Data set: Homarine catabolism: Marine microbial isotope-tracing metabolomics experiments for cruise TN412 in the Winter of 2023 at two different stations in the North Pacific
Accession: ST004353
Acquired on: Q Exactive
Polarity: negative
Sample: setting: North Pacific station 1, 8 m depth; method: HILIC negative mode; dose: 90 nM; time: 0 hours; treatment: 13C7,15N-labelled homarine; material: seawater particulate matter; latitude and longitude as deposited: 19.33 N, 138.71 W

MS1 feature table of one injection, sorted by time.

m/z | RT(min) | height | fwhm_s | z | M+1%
63.991 | 0.08 | 1.8e5 | 4 | - | -
99.008 | 0.08 | 1.1e5 | 5 | - | -
112.015 | 0.08 | 8.9e4 | 5 | - | -
184.968 | 0.10 | 2.2e5 | 4 | - | -
300.980 | 0.10 | 1.8e5 | 4 | - | -
114.933 | 0.10 | 1.4e5 | 4 | - | -
115.003 | 0.10 | 1.1e5 | 7 | - | -
109.941 | 0.10 | 1.0e5 | 5 | - | -
62.984 | 0.10 | 9.4e4 | 15 | - | -
99.925 | 0.10 | 9.2e4 | 5 | - | -
98.948 | 0.13 | 2.0e5 | 7 | - | -
169.928 | 0.13 | 4.1e4 | 17 | - | -
178.934 | 0.14 | 1.8e5 | 13 | - | -
72.969 | 0.14 | 1.7e5 | 9 | - | -
366.845 | 0.14 | 7.7e4 | 24 | - | -
206.911 | 0.14 | 6.2e4 | 14 | - | -
61.005 | 0.14 | 5.3e4 | 7 | - | -
350.871 | 0.16 | 1.3e5 | 25 | - | -
272.019 | 0.16 | 5.6e4 | 7 | - | -
162.939 | 0.16 | 4.7e4 | 14 | - | -
326.852 | 0.19 | 1.5e5 | 10 | - | -
212.017 | 0.19 | 3.6e4 | 5 | - | -
198.905 | 0.19 | 3.5e4 | 17 | - | -
342.826 | 0.19 | 3.4e4 | 5 | - | -
310.878 | 0.21 | 2.2e5 | 32 | - | -
160.949 | 0.21 | 1.7e5 | 33 | - | -
456.835 | 0.22 | 5.0e4 | 14 | - | -
283.630 | 0.22 | 4.3e4 | 27 | - | -
90.970 | 0.22 | 2.9e4 | 9 | - | -
61.037 | 0.24 | 3.7e4 | 19 | - | -
382.819 | 0.25 | 4.0e4 | 13 | - | -
212.877 | 0.25 | 3.8e4 | 29 | - | -
95.985 | 0.27 | 1.7e5 | 31 | - | -
61.017 | 0.27 | 1.5e5 | 29 | - | -
214.081 | 0.27 | 1.4e5 | 22 | - | -
363.860 | 0.27 | 2.9e4 | 13 | - | -
96.976 | 0.29 | 3.0e4 | 12 | - | -
432.816 | 0.30 | 8.9e4 | 27 | - | -
472.809 | 0.30 | 4.7e4 | 31 | - | -
312.011 | 0.30 | 4.3e4 | 10 | - | -
538.780 | 0.30 | 4.1e4 | 12 | - | -
139.975 | 0.32 | 1.7e5 | 38 | - | -
448.790 | 0.32 | 4.6e4 | 24 | - | -
336.328 | 0.33 | 8.9e4 | 36 | - | -
101.980 | 0.33 | 5.6e4 | 45 | - | -
101.023 | 0.33 | 3.0e4 | 10 | - | -
157.012 | 0.35 | 3.7e4 | 9 | - | -
221.155 | 0.35 | 3.0e4 | 31 | - | -
416.843 | 0.37 | 1.3e5 | 39 | - | -
222.970 | 0.37 | 3.1e4 | 15 | - | -
61.017 | 0.38 | 1.0e5 | 17 | - | -
116.934 | 0.38 | 3.9e4 | 35 | - | -
134.894 | 0.38 | 3.6e4 | 20 | - | -
61.027 | 0.40 | 6.2e4 | 33 | - | -
94.029 | 0.40 | 2.5e4 | 6 | - | -
145.983 | 0.43 | 7.4e4 | 27 | - | -
123.952 | 0.43 | 2.3e4 | 7 | - | -
212.018 | 0.46 | 4.3e4 | 32 | - | -
119.001 | 0.46 | 3.6e4 | 23 | - | -
214.081 | 0.48 | 1.5e5 | 27 | - | -
114.935 | 0.48 | 7.5e4 | 28 | - | -
272.019 | 0.48 | 4.2e4 | 10 | - | -
355.873 | 0.48 | 3.5e4 | 9 | - | -
118.941 | 0.49 | 3.3e4 | 13 | - | -
211.278 | 0.49 | 3.2e4 | 21 | - | -
61.003 | 0.51 | 7.2e4 | 11 | - | -
124.001 | 0.51 | 2.5e4 | 9 | - | -
61.027 | 0.52 | 7.6e4 | 15 | - | -
117.091 | 0.54 | 9.1e4 | 93 | - | -
61.010 | 0.54 | 4.1e4 | 9 | - | -
89.043 | 0.56 | 2.3e4 | 9 | - | -
215.010 | 0.57 | 3.3e4 | 12 | - | -
219.175 | 0.57 | 2.3e4 | 7 | - | -
96.987 | 0.59 | 3.0e4 | 14 | - | -
61.036 | 0.60 | 9.0e4 | 36 | - | -
312.012 | 0.60 | 2.5e4 | 13 | - | -
106.040 | 0.65 | 2.0e5 | 8 | - | -
61.004 | 0.65 | 4.2e4 | 7 | - | -
61.004 | 0.68 | 5.6e4 | 4 | - | -
123.950 | 0.68 | 2.8e4 | 19 | - | -
72.008 | 0.70 | 3.7e4 | 40 | - | -
145.970 | 0.71 | 3.8e4 | 14 | - | -
78.918 | 0.71 | 3.0e4 | 12 | - | -
74.024 | 0.74 | 4.5e4 | 7 | - | -
129.055 | 0.76 | 3.4e4 | 8 | - | -
211.278 | 0.78 | 3.5e4 | 13 | - | -
134.894 | 0.78 | 2.8e4 | 9 | - | -
61.115 | 0.79 | 1.7e5 | 44 | - | -
522.807 | 0.79 | 3.1e4 | 25 | - | -
212.877 | 0.79 | 3.1e4 | 7 | - | -
100.039 | 0.79 | 2.9e4 | 6 | - | -
103.998 | 0.82 | 3.1e4 | 7 | - | -
85.999 | 0.84 | 4.1e4 | 12 | - | -
249.046 | 0.86 | 2.9e4 | 8 | - | -
95.975 | 0.89 | 3.0e4 | 16 | - | -
78.918 | 0.90 | 2.5e4 | 5 | - | -
311.169 | 0.92 | 4.2e4 | 74 | - | -
123.902 | 0.92 | 2.5e4 | 15 | - | -
157.011 | 0.93 | 4.1e4 | 20 | - | -
91.029 | 0.93 | 3.0e4 | 13 | - | -
